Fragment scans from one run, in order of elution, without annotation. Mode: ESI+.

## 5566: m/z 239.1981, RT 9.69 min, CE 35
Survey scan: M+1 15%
72.909 9
84.919 7
200.896 7
201.893 7
235.223 7
239.199 100

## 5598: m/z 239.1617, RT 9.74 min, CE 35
93.070 9
133.031 5
193.159 10
239.163 100

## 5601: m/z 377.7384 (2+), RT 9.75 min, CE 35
57.070 2
61.119 2
118.921 3
136.932 29
154.942 21
161.963 4
172.952 7
179.974 3
185.927 2
192.958 14
197.984 7
210.969 22
212.001 2
224.984 2
228.979 8
293.179 2
293.206 3
303.191 3
319.196 2
321.211 12
322.214 3
323.276 2
339.222 5
373.147 2
401.178 7
429.173 7
447.184 8
457.204 54
458.207 13
475.215 100
476.218 24
489.232 9
490.234 3
576.510 3
644.981 2
711.428 3

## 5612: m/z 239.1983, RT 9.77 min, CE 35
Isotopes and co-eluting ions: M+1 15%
93.070 9
101.887 7
119.086 11
171.850 7
193.159 9
239.199 100

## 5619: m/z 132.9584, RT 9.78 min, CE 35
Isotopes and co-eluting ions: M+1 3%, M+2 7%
57.032 7
68.983 58
73.065 29
86.993 100
101.009 16
105.004 92
117.900 7
119.019 44

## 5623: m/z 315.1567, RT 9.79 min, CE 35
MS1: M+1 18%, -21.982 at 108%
65.989 7
86.097 17
93.071 8
136.095 9
138.980 10
204.072 8
254.249 33
264.179 9
315.158 100

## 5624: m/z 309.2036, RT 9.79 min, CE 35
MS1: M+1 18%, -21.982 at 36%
123.069 6
215.110 6
291.197 6
309.205 100

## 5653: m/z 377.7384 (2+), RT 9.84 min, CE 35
57.070 2
78.756 2
118.921 2
123.001 2
136.932 29
154.942 21
161.963 2
162.776 2
168.958 2
172.953 7
174.947 2
179.974 3
192.958 11
194.973 2
197.984 5
210.969 25
215.996 2
228.979 9
293.180 3
303.191 2
319.196 2
321.211 14
322.214 3
339.222 7
377.739 3
401.178 6
429.171 8
447.183 8
448.188 2
457.204 59
458.207 14
475.215 100
476.218 21
489.230 6
490.233 2
711.427 4

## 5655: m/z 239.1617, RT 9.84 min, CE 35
57.070 27
118.949 15
239.163 100

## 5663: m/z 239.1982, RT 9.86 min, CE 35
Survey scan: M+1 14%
57.070 11
95.086 10
110.065 9
123.944 10
188.023 10
193.123 15
194.093 11
213.006 9
239.199 100

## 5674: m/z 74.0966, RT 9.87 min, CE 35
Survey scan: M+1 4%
54.399 5
55.172 5
74.097 100

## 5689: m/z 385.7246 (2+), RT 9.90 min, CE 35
57.070 35
67.055 23
69.070 37
71.086 25
79.055 16
81.070 26
83.086 25
95.086 25
121.101 15
156.975 23
170.914 24
173.548 25
182.007 29
193.931 20
195.947 46
208.930 46
213.957 97
226.941 29
227.973 17
244.597 100
245.098 19
258.613 16
307.136 16
335.167 24
337.184 68
338.187 18
389.119 33
417.152 16
431.206 17
445.145 67
473.177 52
474.179 15
491.189 15
575.505 53
576.509 25
695.454 35

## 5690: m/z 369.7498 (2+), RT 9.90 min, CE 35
57.070 23
62.552 5
67.867 6
69.070 9
71.086 9
80.787 5
81.070 8
95.086 12
110.873 6
111.483 6
121.656 7
133.067 6
138.808 6
139.771 6
146.857 6
156.975 23
182.007 20
194.991 9
200.017 12
213.001 7
220.023 14
238.034 8
280.331 6
306.280 100
307.283 20
323.307 14
431.206 24
432.208 10
459.238 27
460.237 7
470.918 7
477.544 7
529.717 6
601.448 7
695.451 24
696.456 13

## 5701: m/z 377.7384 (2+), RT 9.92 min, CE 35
57.070 2
67.055 2
136.932 27
154.942 25
161.963 3
172.953 9
173.526 2
173.556 2
179.974 4
192.958 14
197.985 9
210.969 22
212.983 2
215.994 2
228.979 8
293.181 2
311.191 2
319.196 3
321.211 12
322.213 2
339.222 5
359.253 2
373.147 2
401.179 6
419.187 2
429.173 5
447.184 9
448.187 1
457.204 55
458.208 13
475.215 100
476.218 21
489.232 8
490.233 2
575.510 3
711.430 3

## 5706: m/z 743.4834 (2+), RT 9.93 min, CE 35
55.055 2
59.456 1
60.805 1
67.055 4
69.070 5
81.070 7
83.086 5
89.368 1
93.070 3
95.086 9
97.102 5
109.102 4
111.117 2
121.101 4
135.117 2
176.993 4
183.505 1
195.003 100
201.024 1
207.868 1
237.222 2
293.924 2
306.908 4
335.164 2
349.951 3
445.145 3
473.176 2
549.490 14
571.472 9
575.505 35
576.508 10
586.165 6
603.533 2
647.437 2
743.485 48
1253.051 2

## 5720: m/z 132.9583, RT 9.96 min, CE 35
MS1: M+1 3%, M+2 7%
68.983 60
73.065 19
86.993 100
91.024 11
101.009 17
105.004 73
119.019 47
120.124 7

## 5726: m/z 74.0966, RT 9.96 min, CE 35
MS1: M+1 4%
57.149 5
61.562 5
70.753 5
74.097 100

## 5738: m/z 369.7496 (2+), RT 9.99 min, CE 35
53.896 11
54.296 13
57.070 51
60.181 11
67.054 16
69.070 23
71.086 27
81.070 24
82.882 11
84.601 12
91.048 13
95.086 27
99.624 11
109.101 14
138.965 16
156.975 59
162.074 13
182.007 76
194.991 20
200.018 23
213.001 16
214.535 13
220.023 23
238.033 35
306.281 100
307.284 39
323.305 23
359.824 12
414.575 13
431.205 35
432.210 15
450.285 11
459.237 50
695.453 49
696.458 29

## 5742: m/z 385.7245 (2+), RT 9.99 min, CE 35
57.070 23
67.054 19
69.070 28
71.086 25
81.070 28
83.086 19
85.101 16
95.086 19
156.975 17
170.915 23
173.546 24
182.007 26
188.925 16
193.930 17
195.947 38
208.931 28
213.957 90
226.941 34
244.597 100
245.099 19
309.152 14
335.167 17
337.184 55
338.186 18
389.119 27
417.151 15
431.207 16
445.147 56
459.238 16
463.155 14
473.177 51
491.187 16
575.504 42
576.509 23
695.454 26
696.456 17

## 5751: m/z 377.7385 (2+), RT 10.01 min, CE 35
57.070 2
95.086 2
118.921 2
135.117 1
136.932 30
154.942 21
168.958 2
172.953 8
179.974 5
192.958 15
197.984 7
210.969 23
224.984 2
228.979 5
293.179 2
311.190 1
319.195 2
321.212 12
322.214 2
339.223 6
373.147 2
401.178 6
413.950 1
419.187 2
429.173 5
447.184 8
457.204 55
458.207 11
475.215 100
476.218 22
489.232 8
520.251 2
645.072 1
705.705 1
711.429 5
712.430 3

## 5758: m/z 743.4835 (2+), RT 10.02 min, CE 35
67.055 5
69.070 6
71.086 2
79.054 2
81.070 7
83.086 5
93.070 2
95.086 7
97.102 2
109.102 3
111.117 2
121.102 4
123.117 2
135.117 3
149.133 2
176.993 3
195.004 100
197.007 2
237.222 2
293.924 3
306.908 4
336.966 2
349.950 2
473.175 3
489.336 2
549.489 16
571.470 7
575.505 42
576.508 12
586.165 5
602.530 3
603.536 3
614.196 2
629.207 2
647.436 3
743.485 52

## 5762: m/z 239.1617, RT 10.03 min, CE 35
87.943 14
95.086 15
102.930 14
116.061 14
149.984 14
150.001 14
239.162 100

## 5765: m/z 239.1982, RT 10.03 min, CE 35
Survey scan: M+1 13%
60.885 9
95.892 7
98.129 9
107.031 8
110.848 10
239.199 100

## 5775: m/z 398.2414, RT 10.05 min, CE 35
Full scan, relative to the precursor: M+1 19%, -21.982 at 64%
56.522 2
69.693 2
94.754 2
112.203 2
151.814 2
301.662 2
398.243 100

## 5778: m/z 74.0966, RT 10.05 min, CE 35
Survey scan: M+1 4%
51.239 5
53.394 6
60.349 5
74.097 100

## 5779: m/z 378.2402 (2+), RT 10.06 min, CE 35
136.932 32
154.942 23
161.963 2
168.958 2
172.953 11
173.536 2
179.974 5
192.958 15
194.974 2
197.985 9
210.969 27
212.984 2
224.984 2
228.979 7
293.180 3
319.195 3
321.211 14
339.221 4
373.146 2
378.238 2
401.178 7
419.188 2
429.173 8
430.177 2
447.183 8
457.204 62
458.208 13
459.214 3
475.215 100
476.219 27
477.223 6
489.230 10
490.234 3
575.504 2
711.430 5
712.436 2

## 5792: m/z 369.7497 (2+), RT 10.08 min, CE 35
56.782 12
57.070 39
67.055 27
69.070 12
71.086 31
81.070 16
85.102 15
87.791 12
91.844 12
95.086 24
104.482 12
107.086 18
138.965 15
156.975 51
174.986 14
182.007 73
194.991 31
200.018 23
213.001 14
220.022 20
238.033 28
295.214 18
306.280 100
323.245 17
323.306 27
411.510 14
431.206 43
433.940 12
435.403 12
459.238 42
460.239 18
466.755 12
695.454 66
696.460 30
700.766 13
729.390 12

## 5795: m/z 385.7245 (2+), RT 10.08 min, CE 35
57.070 32
67.055 32
69.070 30
71.086 28
81.070 33
83.086 27
95.086 37
97.101 18
121.102 22
156.975 20
170.915 25
182.007 30
193.931 20
195.947 41
208.930 39
213.957 94
226.941 41
238.033 18
244.598 100
245.099 22
309.152 25
335.169 25
337.184 58
389.119 30
417.151 17
431.205 17
443.131 17
445.146 75
446.148 17
459.238 22
463.156 24
473.176 53
575.506 40
576.510 20
695.455 34
696.456 22

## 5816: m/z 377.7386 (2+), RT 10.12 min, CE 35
57.070 1
69.070 1
93.070 1
118.921 2
136.932 26
154.942 20
161.963 2
172.953 9
179.974 5
192.958 13
197.984 7
210.969 24
215.995 2
228.979 6
293.180 1
304.346 1
311.191 2
319.195 2
321.211 12
322.214 2
337.206 2
339.222 5
373.146 2
391.157 2
401.178 7
429.172 8
447.183 7
448.187 2
457.204 58
458.208 12
475.215 100
476.218 22
489.231 9
490.232 2
575.505 3
711.430 3

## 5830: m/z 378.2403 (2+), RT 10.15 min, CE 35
81.070 2
118.921 2
136.932 26
154.942 22
172.953 10
174.947 2
179.974 5
192.958 15
197.985 8
210.969 22
215.995 2
224.984 2
228.979 6
293.179 3
311.191 2
319.196 2
321.212 12
322.214 2
339.222 6
373.147 2
401.177 4
429.174 5
430.178 2
447.184 8
448.187 2
457.204 54
458.208 14
459.212 2
475.215 100
476.218 22
477.223 7
489.233 7
490.233 2
711.430 4
712.437 2
713.446 2

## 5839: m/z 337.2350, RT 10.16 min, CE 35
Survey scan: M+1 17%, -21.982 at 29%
244.761 5
269.731 5
337.236 100

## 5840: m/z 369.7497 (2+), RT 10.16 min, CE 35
57.070 45
67.054 29
69.070 27
71.086 42
81.070 28
83.086 18
85.102 20
90.742 19
95.086 24
121.101 17
135.117 17
156.975 73
173.548 66
182.007 76
194.991 31
200.018 31
206.136 18
213.002 21
220.023 31
238.033 52
251.774 17
267.049 22
295.213 30
306.280 100
307.283 33
323.307 23
341.405 19
431.206 52
459.238 72
460.240 28
598.690 18
639.387 18
649.412 17
670.406 20
695.455 75
696.456 57

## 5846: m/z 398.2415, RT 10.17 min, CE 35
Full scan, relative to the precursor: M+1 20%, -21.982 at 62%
58.922 2
72.950 2
74.883 2
74.886 2
91.867 2
125.073 2
189.796 2
190.149 2
197.207 2
398.243 100

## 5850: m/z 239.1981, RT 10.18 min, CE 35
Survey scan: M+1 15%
53.064 7
63.084 7
91.054 9
99.963 7
108.920 7
109.065 7
119.086 8
239.199 100

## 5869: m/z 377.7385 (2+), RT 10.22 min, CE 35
69.070 1
95.086 2
99.092 5
100.112 2
107.086 1
136.932 25
143.016 1
154.942 20
168.958 1
172.953 8
179.974 4
192.958 13
197.984 8
210.969 24
215.995 2
224.984 2
228.979 7
293.179 2
311.191 2
319.196 2
321.211 11
322.216 2
337.206 2
339.222 6
377.740 1
401.178 4
419.190 1
429.173 6
447.184 8
457.204 52
458.208 11
475.215 100
476.219 22
489.230 7
575.508 2
711.429 3

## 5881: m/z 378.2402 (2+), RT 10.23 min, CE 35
118.921 2
136.932 28
143.016 2
149.991 2
154.942 23
168.957 2
172.953 9
173.536 2
174.947 3
179.973 4
192.958 18
197.984 7
210.969 25
215.994 2
228.979 8
246.989 2
293.180 3
311.190 2
321.211 13
322.214 2
339.221 5
383.167 2
401.178 6
429.172 8
447.183 8
457.204 56
458.208 13
459.211 3
475.215 100
476.219 24
477.224 5
489.231 7
575.505 4
693.228 2
711.430 3
713.445 2

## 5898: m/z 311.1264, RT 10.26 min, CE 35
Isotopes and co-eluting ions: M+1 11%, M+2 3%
77.075 2
81.070 4
95.086 3
113.033 3
135.044 2
142.939 81
149.967 3
149.978 3
149.998 3
169.969 2
172.971 2
228.911 2
311.128 100

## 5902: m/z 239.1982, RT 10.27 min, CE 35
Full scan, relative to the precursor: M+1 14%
54.940 12
57.070 19
67.054 14
68.057 11
148.960 10
239.199 100

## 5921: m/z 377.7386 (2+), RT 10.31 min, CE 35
57.070 2
59.745 2
77.716 2
117.670 2
118.921 2
136.932 27
154.942 21
162.294 2
172.953 8
179.974 5
192.958 14
197.984 7
210.969 21
224.984 2
228.979 7
293.180 3
319.196 3
321.211 14
322.214 2
339.221 6
359.226 2
373.146 3
395.812 2
401.179 7
402.185 2
419.189 2
429.173 6
447.184 9
457.204 56
458.208 12
475.215 100
476.218 24
489.231 8
490.232 2
575.505 3
711.431 4

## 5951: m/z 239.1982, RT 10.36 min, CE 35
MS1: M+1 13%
52.060 9
69.070 11
81.070 9
95.086 20
111.987 9
191.030 9
239.199 100

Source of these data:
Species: Vibrio cholerae
Mass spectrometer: Thermo Fusion Orbitrap
Sample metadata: strain: N16961 background; material: bacterial cells; method: rp pos; factor: mutanat; sample source: Bacterial origin
Title: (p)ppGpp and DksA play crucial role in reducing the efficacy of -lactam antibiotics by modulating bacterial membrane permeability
